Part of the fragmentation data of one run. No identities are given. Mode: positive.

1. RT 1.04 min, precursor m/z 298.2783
102.0633   0.057
111.0811   0.052
111.1218   0.064
117.0890   0.049
123.1198   0.047
125.0999   0.049
127.1474   0.067
139.1497   0.054
149.1290   0.052
151.1623   0.057
157.1232   0.057
159.1358   0.067
187.1743   0.064
190.9990   0.052
191.1773   0.047
201.1790   0.054
216.9328   0.057
221.0459   0.052
233.2069   0.047
239.2365   0.344
240.2410   0.032
241.0134   0.059
247.2355   0.047
254.9412   0.047
256.8527   0.052
257.2483   1.000
258.2494   0.275
275.2549   0.208
276.2619   0.084
285.0334   0.049

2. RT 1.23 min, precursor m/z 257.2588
89.0569   0.425
97.0644   0.872
101.0655   0.447
103.0750   1.000
109.1012   0.468
111.0785   0.532
113.0583   0.447
117.0940   0.745
125.0954   0.468
129.0962   0.468
135.1212   0.723
149.1291   0.511
149.1572   0.425
153.0503   0.404
159.1356   0.553
160.1507   0.404
163.0737   0.489
163.1486   0.553
167.1420   0.468
173.1521   0.468
177.1686   0.532
177.9156   0.425
181.1577   0.596
183.1326   0.404
187.1688   0.681
201.1831   0.468
205.1855   0.425
214.1103   0.447
219.2082   1.000
221.1612   0.425
223.1585   0.447
225.1917   0.447
228.0470   0.511
236.9258   0.553
237.2237   0.702
239.1327   0.425

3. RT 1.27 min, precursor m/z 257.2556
93.0721   0.139
95.0845   0.299
103.0748   1.000
107.0848   0.139
111.0839   0.292
111.1195   0.146
115.1117   0.212
116.0800   0.146
117.0939   0.175
121.1019   0.226
125.0951   0.416
125.1310   0.153
133.0911   0.175
135.1173   0.263
139.1069   0.175
145.1204   0.139
149.1308   0.299
151.0938   0.175
159.1386   0.270
163.1356   0.146
164.1557   0.175
167.1430   0.219
173.1518   0.270
177.1579   0.182
181.1560   0.219
183.1432   0.182
187.1680   0.321
199.0924   0.161
205.1776   0.270
213.9241   0.153
219.1698   0.175
233.2129   0.161
237.2206   0.358
238.2188   0.146
239.1495   0.146
255.2568   0.168

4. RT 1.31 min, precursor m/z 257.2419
97.1018   0.232
103.0748   1.000
107.0888   0.212
108.0868   0.202
109.1031   0.606
111.0826   0.222
111.1154   0.242
115.0770   0.555
117.0921   0.626
121.0975   0.242
125.0963   0.454
132.0860   0.232
135.1152   0.495
137.1352   0.222
139.1120   0.232
142.9106   0.202
145.1206   0.404
149.1158   0.232
149.1351   0.424
150.1372   0.232
153.1275   0.212
154.1665   0.212
154.9698   0.202
159.0679   0.212
159.1357   0.252
163.0760   0.283
163.1446   0.333
173.1528   0.404
185.1450   0.232
187.1710   0.212
191.0730   0.232
191.1656   0.333
195.1732   0.212
196.8684   0.212
221.2201   0.222
237.2229   0.232

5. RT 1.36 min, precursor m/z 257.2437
95.0839   0.061
97.0624   0.067
97.1023   0.117
101.0635   0.061
103.0757   0.134
104.0797   0.064
117.0909   0.165
121.0992   0.089
124.1189   0.061
125.0949   0.067
129.0939   0.056
131.1067   0.126
132.1112   0.061
133.0842   0.056
134.0861   0.067
136.1290   0.059
137.1306   0.056
138.1359   0.059
139.1126   0.061
143.1021   0.056
143.1390   0.061
153.1339   0.087
159.1402   0.103
163.0790   0.095
163.1398   0.084
164.0793   0.092
173.1570   0.101
177.1658   0.059
187.1710   0.209
187.9775   0.059
200.2077   0.056
201.1873   0.056
219.2089   0.067
230.2227   0.081
237.2231   0.073
257.2465   1.000

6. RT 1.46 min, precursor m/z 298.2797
103.0771   0.051
109.1018   0.119
112.9674   0.051
113.1344   0.057
121.1029   0.062
123.1151   0.057
131.1100   0.054
136.9072   0.051
151.1476   0.065
153.1635   0.054
163.1308   0.065
164.1558   0.062
175.0446   0.059
185.1533   0.054
195.1150   0.054
215.2008   0.067
221.2218   0.108
233.2092   0.046
235.1358   0.059
237.2268   0.065
239.2383   0.124
239.2726   0.054
240.2355   0.051
257.2468   1.000
258.2516   0.259
259.2610   0.035
275.2585   0.167
276.2555   0.054
290.2667   0.054

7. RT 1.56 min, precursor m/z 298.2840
109.0995   0.063
111.1176   0.056
123.1141   0.063
125.1324   0.066
131.0758   0.053
136.1221   0.050
137.1353   0.048
141.1644   0.056
143.1113   0.061
151.1451   0.106
174.0911   0.053
181.1580   0.042
188.1738   0.050
191.1655   0.056
201.1835   0.058
219.2111   0.053
239.2368   0.288
253.0337   0.056
257.0821   0.050
257.1044   0.053
257.2473   1.000
258.2515   0.140
260.2509   0.061
275.2549   0.262
276.2624   0.090
293.2722   0.050
296.2316   0.056

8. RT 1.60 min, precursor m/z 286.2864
97.0997   0.538
101.0953   0.462
103.0740   0.641
107.0848   0.487
109.1013   0.590
111.0832   0.487
113.1344   0.538
114.1029   0.487
117.0885   0.846
118.0937   0.513
123.1219   0.538
135.1170   0.487
138.1359   0.538
139.1117   0.487
150.1349   0.513
163.1333   0.564
165.1693   0.462
173.1491   0.564
187.1614   0.513
191.1738   0.564
195.1781   0.795
198.0475   0.538
201.1841   1.000
202.1922   0.564
205.1994   0.462
215.0218   0.590
215.2043   0.718
219.2110   0.872
227.1950   0.692
229.2145   0.538
246.9572   0.667
247.2427   0.538
258.1574   0.513
260.9859   0.590
265.2531   0.538
269.1329   0.615

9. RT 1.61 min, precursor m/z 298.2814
95.0903   0.062
98.1073   0.057
103.0749   0.101
107.0868   0.042
109.1025   0.073
116.1122   0.046
117.0921   0.064
121.1007   0.042
131.1077   0.053
135.0733   0.048
139.1144   0.062
139.1476   0.044
145.1236   0.086
145.9139   0.042
149.1293   0.035
151.1500   0.066
157.1207   0.042
159.1378   0.042
163.1435   0.079
165.1660   0.068
173.1330   0.059
195.1788   0.048
219.2105   0.037
239.2352   0.093
240.2434   0.051
257.0741   0.035
257.2468   1.000
258.2518   0.163
260.2524   0.044
275.2576   0.231
276.2578   0.062
289.2711   0.046
290.2837   0.046

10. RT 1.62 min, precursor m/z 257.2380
95.0864   0.862
101.0627   0.412
103.0753   0.784
111.0861   0.451
117.0936   0.471
125.0932   0.392
131.1065   0.294
135.1178   0.608
136.1430   0.392
139.1122   0.333
145.1196   0.392
149.1178   0.431
159.1400   0.647
177.1636   1.000
181.1569   0.412
187.1711   0.373
197.1839   0.451
201.1844   0.706
203.9343   0.255
219.2104   0.627
245.0862   0.392

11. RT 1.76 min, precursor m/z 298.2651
95.0826   0.071
98.1034   0.065
103.0761   0.120
125.1310   0.123
137.1314   0.062
149.1317   0.052
177.1131   0.068
191.1803   0.062
201.1841   0.062
205.1867   0.065
213.0759   0.068
219.2140   0.068
235.2029   0.075
237.2234   0.055
239.2365   0.140
240.2336   0.097
257.2477   1.000
258.2520   0.205
259.2513   0.049
259.3088   0.065
264.0397   0.065
275.2584   0.247
276.2604   0.123

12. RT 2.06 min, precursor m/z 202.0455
104.0488   0.023
112.0352   0.039
115.9600   0.042
115.9793   0.037
125.0575   0.033
127.0755   0.042
128.9493   0.042
131.0584   0.077
141.0934   0.033
143.0590   0.032
151.0790   0.033
155.1604   0.035
157.0632   0.040
158.0701   0.040
163.1459   0.033
163.9474   0.033
164.9181   0.048
167.0621   0.040
168.0774   0.030
169.0937   0.032
174.0699   0.035
175.0341   0.069
177.9791   0.039
187.1115   0.040
200.0006   0.042
200.2009   0.067
202.0431   1.000

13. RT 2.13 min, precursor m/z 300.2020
103.0741   0.085
109.1022   0.085
117.0919   0.106
123.1153   0.097
125.1354   0.085
133.0842   0.229
137.0614   0.309
137.0817   0.089
142.0168   0.081
151.0359   0.110
171.0951   0.106
177.1156   0.089
185.0748   0.081
213.0845   0.085
213.1077   0.085
239.2334   0.313
240.1622   0.093
240.2392   0.097
251.0672   0.089
257.2456   1.000
258.0456   0.081
258.2498   0.157
261.1432   0.081
273.0999   0.085
275.2609   0.254
276.2534   0.089
283.1771   0.216
284.1764   0.055

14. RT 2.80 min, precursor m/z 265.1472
99.0390   0.364
107.0477   0.418
109.0648   0.382
115.0797   0.436
123.1184   0.436
125.0620   0.436
125.0950   0.255
129.0532   0.382
130.0421   0.382
141.0699   0.382
147.0424   0.473
151.1133   0.436
161.0576   0.346
171.0980   0.327
178.1251   0.346
180.1208   0.509
189.0517   0.309
189.1102   0.764
191.0044   0.382
205.0863   0.400
208.1018   0.418
209.1176   0.291
213.1281   0.618
215.0859   0.346
221.1433   0.364
221.9927   0.455
227.1244   0.564
228.1339   0.364
231.1405   0.255
235.0654   0.255
245.1386   0.273
248.2587   0.346
249.1088   1.000
249.1487   0.273
251.1806   0.400
263.0757   0.382

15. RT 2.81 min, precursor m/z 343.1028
95.0147   0.062
97.0310   0.043
105.0370   0.064
108.0580   0.043
109.0316   0.084
110.0345   0.076
113.0582   0.045
120.0200   0.049
123.0080   0.051
125.0242   0.049
133.1002   0.041
136.0153   0.041
145.0515   0.072
153.0567   0.092
155.0689   0.062
159.0830   0.041
163.0759   0.263
171.0664   0.043
180.1687   0.041
181.0502   1.000
181.0906   0.041
182.0544   0.140
183.1001   0.043
199.0603   0.214
200.0677   0.041
203.1043   0.047
207.0305   0.043
217.1113   0.055
235.0624   0.047
245.0736   0.043
305.1755   0.055
307.1573   0.078
325.0908   0.365
326.1060   0.057
341.0957   0.041
343.1018   0.135

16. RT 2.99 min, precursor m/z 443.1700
91.0530   0.033
123.0469   0.035
127.1136   0.044
137.0615   0.044
149.0527   0.046
155.1109   0.037
165.9231   0.035
177.1155   0.042
178.1012   0.040
189.0912   0.035
207.1421   0.042
211.0924   0.035
230.1171   0.039
233.0783   1.000
233.1177   0.081
234.0827   0.213
235.0859   0.039
235.1295   0.046
237.1062   0.033
249.1239   0.040
253.1454   0.033
265.1358   0.039
274.0936   0.033
276.0688   0.033
316.1812   0.037
339.1240   0.037
343.2039   0.035
377.1614   0.033
383.1661   0.037
404.1221   0.037
415.1219   0.035
441.1277   0.039
441.1702   0.033
441.2026   0.040
441.2367   0.056

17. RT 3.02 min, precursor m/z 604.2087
108.0498   0.110
108.0891   0.110
168.1227   0.095
181.0529   0.367
185.0478   0.091
198.0671   0.091
199.0560   0.114
205.0814   0.105
209.0463   0.114
211.0405   0.095
217.0851   0.095
223.0913   0.095
227.0565   0.267
245.0743   0.219
245.1422   0.119
247.0995   0.095
250.1136   0.110
265.1182   0.114
266.1178   0.105
301.1383   0.114
305.1324   0.095
307.1497   0.100
331.1189   0.095
341.1886   0.100
342.1625   0.095
343.0988   0.138
353.0378   0.105
359.1306   0.095
381.1957   0.095
401.1662   0.157
415.1614   0.310
416.1721   0.114
418.1103   0.095
524.1630   0.100
602.3643   0.114
604.2020   1.000

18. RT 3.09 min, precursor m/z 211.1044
105.0337   0.397
105.0698   0.034
106.0401   0.031
109.0669   0.086
116.0560   0.039
121.0623   0.036
131.0872   0.036
132.0861   0.034
135.0502   0.033
145.1033   0.041
149.0598   1.000
150.0627   0.101
165.0715   0.036
167.9551   0.031
175.1393   0.033
191.1015   0.049
193.1067   0.033
195.1295   0.037
195.1760   0.041
196.9187   0.039

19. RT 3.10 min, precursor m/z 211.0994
96.0446   0.069
105.0338   0.649
106.0401   0.141
127.0397   0.060
135.0828   0.057
148.0035   0.066
149.0042   0.072
149.0601   1.000
149.0964   0.060
149.1376   0.072
150.0639   0.103
151.1450   0.057
153.1025   0.066
163.1078   0.075
167.1110   0.066
171.0639   0.057
193.0816   0.052
209.1183   0.055

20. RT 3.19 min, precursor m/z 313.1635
91.0549   0.055
95.0534   0.050
98.0659   0.058
99.0467   0.055
139.0758   0.045
143.1056   0.050
146.0628   0.050
149.0596   0.111
151.0375   0.053
151.1181   0.061
154.0307   0.071
161.0096   0.050
169.0545   0.053
178.9778   0.050
181.0488   0.111
185.9982   0.058
211.0766   0.071
214.0839   0.066
228.0497   0.050
229.0085   0.063
232.0786   0.050
237.0265   0.050
237.1132   0.061
237.9457   0.053
238.0983   0.103
239.0019   0.061
247.0258   0.055
254.0687   0.058
267.0493   0.053
276.0654   0.061
277.2195   0.058
279.1385   0.076
283.0930   0.050
291.0732   0.055
295.0542   0.079
313.1623   1.000

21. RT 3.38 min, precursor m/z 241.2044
91.0529   0.070
95.0863   0.080
107.0846   0.073
109.0997   0.070
110.0740   0.087
123.1142   0.252
125.1308   0.077
133.0313   0.073
137.1289   0.077
138.1357   0.091
149.0598   0.077
169.0104   0.080
179.1692   0.070
181.0771   0.066
201.1105   0.080
201.9893   0.091
203.1013   0.077
209.1533   0.070
211.0373   0.066
227.1377   0.066
232.0178   0.084
239.1244   0.052
239.2402   0.080
241.2035   1.000

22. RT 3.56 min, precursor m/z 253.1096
99.0408   0.067
100.1102   0.067
101.0963   0.150
105.0310   0.061
110.9979   0.064
118.0546   0.061
124.0456   0.061
125.1085   0.109
128.0072   0.109
130.0238   0.073
139.0368   0.070
142.1301   0.051
149.0598   0.061
153.0222   0.377
170.0480   0.355
171.0514   0.057
172.0465   0.156
176.9737   0.061
177.0059   0.073
177.1016   0.326
178.0244   0.073
178.0996   0.061
179.1107   0.061
184.1571   0.051
192.1489   0.064
193.0954   0.067
201.1820   0.073
203.0220   0.061
213.9180   0.061
229.9992   0.067
232.1826   0.077
235.1384   0.067
235.1750   0.061
245.9581   0.073
251.1629   0.089
253.1101   1.000

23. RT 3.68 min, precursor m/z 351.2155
135.1194   0.065
145.0696   0.062
165.0969   0.065
173.0928   0.062
173.1295   0.059
194.1273   0.062
205.1181   0.113
209.1211   0.062
211.1038   0.056
211.1356   0.122
245.1575   0.059
253.0998   0.068
305.1699   0.047
306.1649   0.062
317.2213   0.077
317.8767   0.068
349.1967   0.285
351.2130   1.000

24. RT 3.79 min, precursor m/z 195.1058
91.0529   0.055
93.0692   0.055
95.0824   0.050
105.0342   1.000
105.0718   0.085
106.0366   0.196
106.9900   0.053
123.0444   0.296
125.0353   0.055
133.1058   0.058
135.0546   0.048
135.1170   0.085
137.0350   0.055
139.0497   0.053
155.0464   0.053
161.1281   0.048
167.0877   0.078
168.1482   0.058
169.9578   0.060
174.9707   0.068
175.0339   0.048
177.0914   0.156
193.1396   0.065

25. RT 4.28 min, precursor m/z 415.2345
97.0995   0.032
100.0466   0.027
107.0867   0.027
125.0980   0.085
126.0957   0.030
135.0824   0.032
139.1142   0.032
141.9638   0.030
143.1087   0.033
153.0907   0.027
171.1026   0.042
172.1033   0.033
185.0854   0.027
189.1129   0.124
190.1135   0.032
203.1410   0.032
210.1631   0.027
227.1285   0.362
228.1320   0.066
235.1324   0.033
239.1267   0.035
247.0850   0.033
254.0590   0.027
257.1431   0.035
258.1859   0.030
259.1355   0.029
261.1117   0.027
262.1914   0.029
299.1469   0.029
313.2042   0.032
367.1545   0.027
372.1468   0.027
379.2392   0.039
397.2194   0.098
398.2314   0.040
415.2314   1.000

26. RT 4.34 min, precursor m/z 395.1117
95.0855   0.059
105.0350   0.056
107.0846   0.049
123.0445   0.056
125.0618   0.049
125.0952   0.072
127.0754   0.051
150.0323   0.054
160.1201   0.054
195.1118   0.049
223.0957   0.064
239.0938   0.056
242.0264   0.056
252.9700   0.054
279.1558   0.049
295.2258   0.072
338.1613   0.056
341.2444   0.051
355.1981   0.051
358.2752   0.064
359.1413   0.059
359.2618   0.043
361.1668   0.033
361.2430   0.049
362.2299   0.056
375.2289   0.051
380.0846   0.043
393.1768   0.041
393.2229   0.135
393.3077   0.049
395.1089   1.000

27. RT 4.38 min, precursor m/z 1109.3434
91.0548   0.066
107.0517   0.094
149.1011   0.069
161.0978   0.066
169.0854   0.069
201.1313   0.066
227.1408   0.073
259.1707   0.069
278.1835   0.073
297.1078   0.076
339.0981   0.069
350.0849   0.083
359.1527   0.069
365.0650   0.160
365.0983   0.622
366.0722   0.090
366.1025   0.111
367.0936   0.083
380.0823   0.139
381.1020   0.066
395.1088   1.000
396.1106   0.149
409.2419   0.069
513.3442   0.083
629.2160   0.066
660.2458   0.080
685.9478   0.066
704.6898   0.073
737.2199   0.795
738.2317   0.191
739.0565   0.073
739.2196   0.080
767.2298   0.222
767.3556   0.076
768.2456   0.142
857.5367   0.076

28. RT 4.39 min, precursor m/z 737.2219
167.1108   0.040
235.7944   0.055
236.1242   0.045
237.1243   0.044
239.1338   0.042
245.1293   0.045
273.1494   0.044
280.0901   0.040
289.1494   0.049
335.0564   0.051
365.0985   0.737
365.1343   0.150
365.1876   0.070
366.1017   0.148
366.1390   0.072
367.0592   0.044
380.0872   0.076
383.1180   0.078
387.1495   0.042
389.2021   0.051
395.1101   1.000
395.2698   0.040
396.1148   0.222
397.1105   0.057
398.1368   0.045
453.2735   0.040
455.2524   0.042
465.2802   0.047
484.5733   0.042
528.3170   0.042
581.2184   0.045
644.1806   0.040
672.4087   0.062
703.3127   0.055
735.3814   0.059
737.2200   0.083

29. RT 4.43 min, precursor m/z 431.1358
95.0882   0.080
127.0440   0.088
133.0909   0.100
150.0664   0.088
157.0481   0.084
165.0508   0.080
174.1406   0.088
204.0782   0.080
207.0674   0.096
208.0699   0.080
209.0519   0.080
227.1236   0.104
228.0672   0.080
229.0383   0.080
230.0595   0.080
230.0896   0.100
243.1318   0.088
256.0561   0.092
281.1957   0.092
287.0544   0.148
298.2705   0.088
329.0609   0.132
340.0579   0.144
341.0281   0.084
341.0609   0.100
343.0439   0.112
344.0547   0.084
353.0430   0.084
371.0351   0.124
373.0780   0.120
397.2235   0.096
401.0844   0.276
411.2339   0.268
416.1027   0.112
429.2279   0.156
431.1346   1.000

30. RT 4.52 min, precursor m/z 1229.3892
139.0391   0.058
169.0878   0.055
195.1123   0.058
209.1352   0.055
228.1383   0.087
247.1567   0.061
261.1169   0.058
263.1062   0.067
268.9985   0.064
273.1426   0.067
291.1643   0.058
315.1845   0.058
332.1663   0.058
395.0695   0.076
405.1132   0.055
410.0987   0.186
411.0961   0.087
412.1074   0.044
423.1095   0.047
425.1202   1.000
425.2653   0.047
426.1271   0.235
427.1234   0.090
428.1946   0.055
429.2731   0.058
443.1510   0.047
523.1698   0.061
577.3563   0.067
689.4298   0.064
813.3535   0.073
826.2357   0.055
827.2498   0.657
828.2458   0.227
829.2525   0.090
830.2754   0.047
1136.9216   0.061

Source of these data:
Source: Homo sapiens
MS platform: maXis
Material: skin swab
Dataset: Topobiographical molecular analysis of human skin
